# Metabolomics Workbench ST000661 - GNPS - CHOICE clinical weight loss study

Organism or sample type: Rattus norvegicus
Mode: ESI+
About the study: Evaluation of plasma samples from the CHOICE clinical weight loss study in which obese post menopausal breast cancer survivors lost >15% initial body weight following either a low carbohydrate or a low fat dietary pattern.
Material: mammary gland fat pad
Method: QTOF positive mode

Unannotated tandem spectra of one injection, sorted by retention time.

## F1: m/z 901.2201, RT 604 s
HIGH: m/z 599.4948; 600.5068; 601.5098; 602.5164; 603.5185; 604.5262; 883.7589
MID: m/z 263.2339; 264.2435; 578.5142; 599.5230; 603.4902; 605.5339; 865.7390
LOW: m/z 81.0776; 339.2835; 340.2984; 579.5195; 604.5753; 865.7702; 882.7670; 899.6069

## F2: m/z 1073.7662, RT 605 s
HIGH: m/z 195.0358; 1073.7750
MID: m/z 116.9695
LOW: m/z 597.4828

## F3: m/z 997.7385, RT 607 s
HIGH: m/z 195.0373
MID: m/z 116.9697; 649.5167; 650.5234
LOW: m/z 601.5195; 651.5306; 652.5380; 699.5341; 700.5419; 951.7420; 980.7603

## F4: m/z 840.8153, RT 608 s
HIGH: m/z 840.8142
MID: m/z 262.2545; 584.5768; 612.6063
LOW: m/z 184.0754; 264.2690; 364.3565; 392.3915; 556.5500; 558.5591; 586.6011; 614.6257; 630.6213; 655.5659

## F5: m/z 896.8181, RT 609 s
HIGH: m/z 575.5040; 599.5033; 623.5027; 879.7428
MID: m/z 269.2273; 287.2384; 313.2750; 337.2746; 549.4860
LOW: m/z 203.1806; 577.5187; 597.4864; 601.5176; 625.5211; 861.7345; 893.9260

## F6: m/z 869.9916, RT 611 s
HIGH: m/z 262.2487; 263.2563; 264.2682; 275.2023; 277.2126; 572.4581; 575.4968; 577.5268; 586.5717; 587.5909; 589.5039; 613.4701; 613.4950; 613.5107; 614.6023; 851.7402

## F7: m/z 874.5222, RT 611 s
HIGH: m/z 575.5043; 576.5074; 577.5107; 599.5048; 600.5078; 601.5120; 856.7485
MID: m/z 573.4868; 574.4915; 602.5233; 603.5289; 857.7505
LOW: m/z 263.2383; 264.2409; 578.5223

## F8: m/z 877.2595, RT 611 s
HIGH: m/z 575.5017; 576.5093; 577.5147; 578.5121; 579.5167; 600.5062; 601.5132; 602.5136; 603.5127; 859.7548
MID: m/z 574.4896; 578.5578; 599.5015; 604.5358; 605.5182; 859.8055
LOW: m/z 261.2211; 263.2385; 337.2709; 338.2742; 603.5557; 875.7539

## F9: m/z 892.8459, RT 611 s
HIGH: m/z 262.2542; 612.6082; 892.8479
LOW: m/z 392.3895; 577.5223; 610.5954; 619.5272; 878.7291; 890.1088

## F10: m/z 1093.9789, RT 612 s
HIGH: m/z 1093.9674
MID: m/z 575.5059; 651.5353; 813.7335; 837.7348
LOW: m/z 237.0853; 263.2393; 355.0711; 371.1054; 389.3655; 483.4545; 501.4673; 577.5064; 599.5007; 601.5145; 601.5347; 627.5228; 653.5394; 811.7177; 812.7127; 813.8049; 837.7746

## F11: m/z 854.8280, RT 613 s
HIGH: m/z 262.2537; 854.8304
MID: m/z 561.4827; 598.5936
LOW: m/z 264.2674; 378.3786; 518.4928; 535.4628; 537.4859; 547.4647; 549.4858; 563.5029; 575.5040; 589.5121; 598.4852; 600.6061; 612.6055; 852.1929

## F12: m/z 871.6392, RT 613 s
HIGH: m/z 524.4882; 574.4933; 575.5051; 599.4991; 855.7489
MID: m/z 262.2544; 543.4731; 550.4908; 573.4871; 573.5070; 576.5133; 577.5179; 600.5002; 600.5154; 853.6645; 854.7211; 871.6307
LOW: m/z 263.2384; 313.2708; 319.2612; 598.5843; 615.5140

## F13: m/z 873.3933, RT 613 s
HIGH: m/z 575.5021; 599.5029; 855.7398
MID: m/z 573.4869; 576.5062; 577.5168; 600.5060; 601.5181; 856.7426
LOW: m/z 263.2371; 837.7299

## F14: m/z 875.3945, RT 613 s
HIGH: m/z 575.4987; 576.5049; 577.5087; 600.5045; 601.5057; 857.7500
MID: m/z 573.4892; 574.4913; 578.5150; 579.5257; 599.5010; 602.5154; 858.7581
LOW: m/z 246.2343; 263.2374; 264.2406; 314.2747; 603.5190; 839.7517; 856.7460; 871.9756; 873.7632

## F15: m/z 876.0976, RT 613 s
HIGH: m/z 575.4987; 576.5056; 577.5103; 578.5131; 600.5076; 601.5101; 602.5131; 858.7528
MID: m/z 574.4914; 579.5262; 580.5256; 599.5029
LOW: m/z 263.2388; 264.2407; 603.5252; 604.5269; 840.7440; 873.0031

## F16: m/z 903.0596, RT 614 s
HIGH: m/z 601.5124; 602.5162; 603.5225; 604.5286; 605.5312; 885.7712
MID: m/z 263.2362; 599.4984; 600.5063; 867.7626; 881.7560
LOW: m/z 245.2262; 264.2418; 265.2514; 319.2625; 337.2720; 339.2871; 606.5416; 863.7490; 884.7650; 898.7794; 899.9251

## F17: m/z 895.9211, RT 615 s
HIGH: m/z 523.4722; 549.4866; 551.5036; 577.5169
MID: m/z 211.2093; 264.2639; 598.4874; 600.5093; 601.5150; 613.4850; 615.5001; 877.7416; 878.7243
LOW: m/z 239.2392; 247.2489; 263.2553; 265.2523; 311.2603; 577.5547; 599.5001; 605.5392; 611.4490

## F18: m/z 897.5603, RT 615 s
HIGH: m/z 551.5018; 552.5065; 576.5033; 599.5040; 600.5060; 601.5214; 623.5034; 624.5072; 880.7476; 881.7602
MID: m/z 293.2279; 311.2386; 313.2733; 337.2806; 549.4819; 550.4926; 575.5040; 597.4871; 598.4953; 625.5171; 863.7587; 879.7433

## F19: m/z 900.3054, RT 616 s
HIGH: m/z 599.5024; 600.5060; 601.5176; 602.5206; 882.7601
MID: m/z 604.5358
LOW: m/z 263.2379; 339.2904; 576.5056; 603.5326; 626.5214; 864.7495; 896.9307

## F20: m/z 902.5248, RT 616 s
HIGH: m/z 600.5060; 601.5104; 602.5161; 603.5222; 604.5277; 605.5322; 884.7667; 885.7683
MID: m/z 599.5001; 606.5387
LOW: m/z 263.2381; 264.2419; 266.2552; 340.2938; 577.5098; 578.5118; 579.5201; 607.5427; 627.5207; 628.5309; 629.5267; 867.7642

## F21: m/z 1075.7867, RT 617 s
HIGH: m/z 195.0371; 1075.7858
MID: m/z 116.9695; 907.7590
LOW: m/z 627.5289

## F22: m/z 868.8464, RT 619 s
HIGH: m/z 262.2545; 612.6072; 868.8474
LOW: m/z 264.2697; 392.3909; 584.5767; 586.5913; 614.6234; 866.0845

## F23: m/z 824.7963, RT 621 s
HIGH: m/z 523.4697; 524.4777; 525.4788; 549.4875; 550.4899; 551.4957; 552.5098; 553.5095; 578.5222; 579.5264
MID: m/z 522.4615; 577.5208; 607.5598; 822.1306
LOW: m/z 239.2354; 606.5541; 807.7310

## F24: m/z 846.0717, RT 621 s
HIGH: m/z 547.4714; 548.4692; 548.4919; 563.4566; 589.4726; 599.5023; 600.5054; 601.5101; 828.7150; 831.7185
MID: m/z 190.1873; 266.2767; 551.5073; 574.4963; 575.4985; 576.5148

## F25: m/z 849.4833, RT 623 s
HIGH: m/z 551.5025; 552.5061; 575.5038; 576.5058
MID: m/z 549.4865; 550.4921; 578.5229; 604.5358
LOW: m/z 263.2370; 547.4706; 548.4742; 577.5176; 603.5310; 832.7463

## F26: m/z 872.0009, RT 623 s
HIGH: m/z 261.2332; 263.2583; 573.4902; 574.4899; 575.5059; 577.5341; 589.4796; 591.5088; 598.4799; 599.5195; 600.4988; 601.5193; 615.4898; 854.7281; 854.7944; 857.7830
MID: m/z 264.2770; 545.4825; 572.4780; 600.5367; 615.6445; 853.7617

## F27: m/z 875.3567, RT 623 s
HIGH: m/z 575.5038; 577.5192; 601.5195
MID: m/z 603.5334; 857.7576
LOW: m/z 263.2382; 265.2542; 313.2751; 576.5064; 578.5233; 602.5245

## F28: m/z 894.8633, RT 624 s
HIGH: m/z 894.8621
MID: m/z 262.2536; 264.2689; 612.6072; 614.6215; 879.7362
LOW: m/z 392.3892; 577.5123; 597.4918; 599.4949; 623.5007; 892.0406

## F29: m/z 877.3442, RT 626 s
HIGH: m/z 575.5035; 576.5067; 577.5119; 578.5217; 579.5256; 602.5226; 603.5262
MID: m/z 601.5188; 604.5336; 859.7653
LOW: m/z 263.2388; 264.2426; 265.2505; 314.2771; 574.4991; 580.5356; 605.5426; 841.7607; 874.0123

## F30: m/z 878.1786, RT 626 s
HIGH: m/z 576.5058; 577.5101; 578.5176; 579.5253; 580.5284; 602.5219; 603.5252; 604.5290; 860.7679
MID: m/z 575.5012; 601.5184
LOW: m/z 264.2407; 265.2505; 266.2575; 605.5417; 606.5461; 842.7582; 875.0037

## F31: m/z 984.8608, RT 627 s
HIGH: m/z 599.4999; 601.5156; 602.5577; 603.5306; 627.5333; 883.7736; 984.8665
MID: m/z 102.0940; 102.1303; 245.2252; 247.2427; 263.2375; 265.2531; 319.2611; 337.2737; 339.2892; 575.5052; 577.5201; 602.9230; 604.5889; 605.5439; 865.7540

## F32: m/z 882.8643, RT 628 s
HIGH: m/z 563.5027; 565.5214; 575.5048; 589.5190; 603.5357; 882.8584
MID: m/z 262.2539; 264.2689; 535.5134; 561.4935; 577.5176; 600.6108; 626.6240; 865.7670
LOW: m/z 263.2371; 549.4869; 561.5226; 598.5972; 599.5002; 600.5035; 611.5464; 617.5562

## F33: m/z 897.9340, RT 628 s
HIGH: m/z 599.5029; 600.5055; 880.7468
MID: m/z 264.2704; 575.5063; 576.5097; 598.4955; 602.5218; 613.6050; 615.4980
LOW: m/z 262.2545; 263.2361; 265.2741; 597.5082; 601.5148; 603.5348; 612.5988; 614.6213; 615.6342; 617.5121; 624.4991; 879.7468

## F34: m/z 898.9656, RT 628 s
HIGH: m/z 551.5033; 599.5031; 601.5186; 625.5190; 881.7578
MID: m/z 577.5192
LOW: m/z 263.2378; 313.2527; 313.2731; 600.5066; 603.5337; 863.7474; 895.9427

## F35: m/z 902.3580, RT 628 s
HIGH: m/z 600.5071; 601.5189; 602.5223; 603.5343; 604.5374; 884.7779
MID: m/z 599.5032; 628.5378
LOW: m/z 263.2379; 265.2524; 339.2899; 552.5057; 578.5219; 605.5457; 606.5529; 627.5338; 866.7667

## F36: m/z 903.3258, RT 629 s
HIGH: m/z 600.5068; 601.5142; 602.5228; 603.5278; 604.5383; 605.5419; 885.7806
MID: m/z 599.5028; 628.5372; 629.5401
LOW: m/z 263.2382; 264.2412; 265.2539; 553.5114; 577.5132; 578.5229; 579.5262; 606.5499; 607.5564; 867.7726; 899.9417; 901.8061

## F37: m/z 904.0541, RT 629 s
HIGH: m/z 601.5118; 602.5193; 603.5261; 604.5317; 605.5407; 606.5436; 886.7841
MID: m/z 600.5065; 629.5407; 630.5450; 868.7729; 900.9439
LOW: m/z 263.2373; 264.2410; 553.5096; 578.5193; 579.5245; 580.5250; 599.5030; 607.5563; 608.5569; 628.5361

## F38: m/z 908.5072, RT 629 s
HIGH: m/z 905.7499
MID: m/z 603.5292; 623.5011; 625.5068
LOW: m/z 601.5099; 604.5269; 621.4849

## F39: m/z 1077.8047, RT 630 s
HIGH: m/z 195.0368; 1077.8092
MID: m/z 116.9697

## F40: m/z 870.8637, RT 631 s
HIGH: m/z 264.2692; 614.6217; 870.8624
MID: m/z 551.5002; 577.5161
LOW: m/z 239.2367; 247.2418; 265.2535; 313.2727; 392.3874; 549.4872; 573.4857; 575.5087; 578.5347; 578.9005; 579.5291; 586.5905; 599.5034; 605.5471; 853.7261; 868.0905; 868.1381

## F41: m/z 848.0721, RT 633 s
HIGH: m/z 547.4713; 548.4742; 549.4818; 550.4891; 573.4881; 574.4908; 575.5072; 576.5100; 602.5267
MID: m/z 263.2307; 549.5136; 551.5030; 574.5472; 577.5189; 577.5554; 591.5125; 601.5013; 601.5289; 830.7193; 830.7499
LOW: m/z 576.5537; 662.6239

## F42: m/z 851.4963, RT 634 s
HIGH: m/z 551.5035; 552.5067; 577.5195; 578.5229
LOW: m/z 549.4881; 550.4915; 605.5477; 606.5530

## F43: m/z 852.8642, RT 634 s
HIGH: m/z 551.5016; 552.5071; 553.5097; 577.5188; 578.5226; 579.5251
MID: m/z 550.4902
LOW: m/z 606.5543; 607.5563; 835.7660; 850.0900

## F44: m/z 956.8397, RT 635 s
HIGH: m/z 956.8418
MID: m/z 578.5287; 605.5448; 606.5413; 607.5457; 654.5476; 655.5417; 656.5643; 658.5759; 939.8363
LOW: m/z 315.2603; 340.2899; 342.3044; 608.5626; 653.5505; 653.5717; 655.5982; 657.5649; 659.6008; 935.8129; 935.8328; 939.8006

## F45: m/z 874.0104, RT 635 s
HIGH: m/z 575.5041; 576.5056; 600.5060; 856.7471
MID: m/z 573.4941; 574.4930; 599.5038; 602.5222
LOW: m/z 263.2412; 313.2769; 337.2725; 577.5148; 578.5281; 601.5171; 603.5349; 871.0210

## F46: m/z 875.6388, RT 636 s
HIGH: m/z 575.5022; 576.5040; 577.5168; 578.5213; 601.5188; 602.5231; 603.5344
MID: m/z 265.2557; 574.4863; 579.5327; 600.5054; 604.5375; 858.7489; 858.7766
LOW: m/z 135.1211; 163.1576; 263.2386; 313.2743; 573.4910; 689.6471; 690.6358; 857.7497

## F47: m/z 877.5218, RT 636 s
HIGH: m/z 575.5026; 576.5059; 577.5189; 578.5229; 579.5330; 603.5345; 604.5389
MID: m/z 580.5381
LOW: m/z 239.2376; 265.2541; 605.5469; 606.5529; 859.7770; 860.7764; 875.0160

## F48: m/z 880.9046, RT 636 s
HIGH: m/z 577.5116; 578.5189; 579.5247; 580.5282; 581.5337; 604.5374; 605.5419; 606.5441; 607.5471
MID: m/z 575.4995; 576.5058; 582.5457; 583.5468; 603.5312; 863.7878
LOW: m/z 265.2462; 608.5656

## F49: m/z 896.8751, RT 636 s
HIGH: m/z 599.5016; 879.7446; 881.7522; 896.8777
MID: m/z 262.2521; 264.2694; 575.5004; 597.4935; 601.5249; 612.6074; 614.6218
LOW: m/z 261.2198; 263.2354; 337.2701; 577.5338; 597.6077; 615.5055; 616.4985; 623.4989; 861.7597

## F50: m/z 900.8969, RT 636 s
HIGH: m/z 579.5352; 601.5183; 603.5333; 883.7724
MID: m/z 599.5023; 627.5347
LOW: m/z 269.2285; 287.2387; 600.5061; 602.5228; 865.7673

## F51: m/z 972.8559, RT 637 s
HIGH: m/z 972.8596
MID: m/z 88.0785; 599.5087; 603.5344; 653.5397
LOW: m/z 114.0955; 335.1704; 577.5204; 591.5294; 601.5223; 605.5561; 615.5070; 627.5446; 631.5600; 643.5685; 653.5768; 912.7960

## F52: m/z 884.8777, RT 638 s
HIGH: m/z 264.2684; 884.8794
MID: m/z 535.5119; 587.5458; 600.6119; 613.5627; 614.6217; 628.6393; 867.7812
LOW: m/z 378.3780; 561.5142; 587.4506; 587.5090; 599.4860; 599.5040; 600.5940; 602.5358; 605.5615; 626.5131; 627.5192; 627.5363; 628.6658

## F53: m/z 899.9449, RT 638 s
HIGH: m/z 599.5024; 600.5051; 601.5190; 602.5217; 882.7617
LOW: m/z 263.2375; 578.5243; 603.5321; 604.5346; 626.5210; 864.7524

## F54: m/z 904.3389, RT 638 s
HIGH: m/z 601.5190; 602.5224; 603.5339; 604.5369; 605.5500; 606.5529
MID: m/z 886.7933
LOW: m/z 265.2531; 576.5061; 629.5496; 630.5531; 900.9502

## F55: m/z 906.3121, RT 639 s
HIGH: m/z 602.5217; 603.5270; 604.5344; 605.5417; 606.5469; 607.5570; 608.5596
MID: m/z 601.5179; 888.8002
LOW: m/z 265.2523; 576.5079; 577.5109; 631.5573; 632.5613; 870.7917

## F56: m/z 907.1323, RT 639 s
HIGH: m/z 603.5280; 604.5325; 605.5393; 606.5452; 607.5515; 608.5601; 609.5641
MID: m/z 602.5227; 889.8044
LOW: m/z 265.2494; 577.5099; 578.5159; 579.5197; 601.5203; 632.5618; 633.5647; 871.7943; 903.9550

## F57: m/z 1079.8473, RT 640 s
HIGH: m/z 195.0366; 629.5489; 631.5632
MID: m/z 116.9691; 599.5034; 601.5174; 603.5315; 627.5339
LOW: m/z 263.2373; 339.2906; 577.5205; 605.5491; 655.5629; 893.7999; 911.8084

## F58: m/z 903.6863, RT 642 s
HIGH: m/z 601.5184; 602.5219; 603.5333; 604.5364; 605.5496; 606.5521; 886.7921
MID: m/z 630.5531
LOW: m/z 263.2372; 265.2531; 339.2897; 341.3054; 575.5010; 576.5052; 577.5178; 578.5208; 580.5359; 629.5499; 868.7809; 900.9451

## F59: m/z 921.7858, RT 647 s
HIGH: m/z 577.5161; 579.5312; 605.5475; 921.7805
MID: m/z 239.2374; 265.2545; 551.5052
LOW: m/z 247.2422; 267.2687; 313.2744; 339.2885; 341.3032; 549.4884; 575.7070; 578.5222; 603.6407; 606.5522; 607.5617; 615.4960; 746.6125; 861.7874; 870.7285

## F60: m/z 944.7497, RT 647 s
HIGH: m/z 944.7562
MID: m/z 599.5038; 613.4837; 645.5785; 646.5859; 647.5907; 769.5994; 893.7215
LOW: m/z 489.3581; 491.3719; 515.4078; 529.3896; 600.5104; 601.5187; 602.5209; 615.5107; 629.4821; 630.5483; 644.5754; 875.7126; 927.8232; 927.8621
